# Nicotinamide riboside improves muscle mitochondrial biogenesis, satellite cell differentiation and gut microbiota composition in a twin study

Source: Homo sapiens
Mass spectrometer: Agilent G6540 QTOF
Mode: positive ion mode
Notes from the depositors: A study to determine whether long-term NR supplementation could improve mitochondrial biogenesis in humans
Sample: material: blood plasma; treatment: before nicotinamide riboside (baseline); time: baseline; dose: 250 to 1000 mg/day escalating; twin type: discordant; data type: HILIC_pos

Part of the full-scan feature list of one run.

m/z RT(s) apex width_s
316.321 731 9.5e2 25
209.166 731 7.2e2 5
313.331 731 5.8e2 9
300.201 731 5.8e2 10
290.287 731 5.5e2 20
228.233 731 4.7e2 4
547.405 731 4.2e2 7
262.254 732 8.9e2 42
337.327 732 8.0e2 10
437.371 732 4.6e2 27
572.459 732 4.5e2 11
153.104 732 4.5e2 7
198.185 732 4.2e2 10
716.551 732 4.0e2 5
199.180 733 6.3e2 15
89.060 733 4.6e2 20
356.315 733 4.4e2 11
283.281 733 4.2e2 11
283.174 733 6.4e2 7
312.160 733 6.3e2 8
289.291 733 5.7e2 5
256.174 733 5.0e2 7
224.129 734 7.7e2 7
171.102 734 4.6e2 6
298.246 734 4.1e2 7
211.142 734 4.8e2 16
150.076 734 4.5e2 6
547.399 734 4.1e2 7
288.253 734 3.9e2 16
227.175 735 2.0e3 12
176.143 735 6.2e2 6
182.985 736 5.1e2 13
352.320 736 5.0e2 15
394.167 736 4.5e2 5
711.211 736 4.5e2 28
298.045 736 4.3e2 5
319.284 737 9.4e2 4
230.175 737 5.5e2 8
169.133 737 4.6e2 6
208.136 737 4.3e2 5
211.085 737 4.3e2 6
466.374 737 4.1e2 26
107.070 737 3.9e2 14
496.342 737 3.8e2 9
394.163 739 5.7e2 16
347.318 739 4.4e2 3
372.349 739 4.2e2 6
528.428 739 4.5e2 5
251.187 739 4.1e2 10
327.201 739 3.9e2 13
644.495 740 8.5e2 51
454.371 740 6.6e2 11
484.410 740 6.5e2 8
440.382 740 6.2e2 7
251.183 740 5.6e2 8
182.137 740 4.7e2 5
323.287 740 4.3e2 8
211.169 740 4.2e2 7
240.198 741 6.0e2 7
133.085 741 5.2e2 11
356.076 741 5.0e2 21
364.306 742 6.6e2 9
178.122 742 6.1e2 6
202.180 742 4.4e2 9
283.176 742 7.6e2 6
385.354 742 6.1e2 6
280.239 742 5.8e2 7
407.337 742 5.2e2 13
216.196 742 4.3e2 18
262.250 742 4.1e2 7
279.159 742 4.1e2 6
290.282 743 7.5e2 7
306.277 743 5.0e2 16
426.365 743 4.2e2 9
175.147 743 3.9e2 5
128.107 743 3.9e2 12
245.196 744 4.5e2 4
260.161 744 4.2e2 4
208.134 744 6.3e2 3
337.325 745 6.0e2 9
716.549 745 4.6e2 9
198.158 745 4.6e2 4
135.056 745 3.9e2 7
172.099 745 3.8e2 5
210.163 746 4.0e2 7
183.102 746 3.8e2 10
181.168 747 5.8e2 4
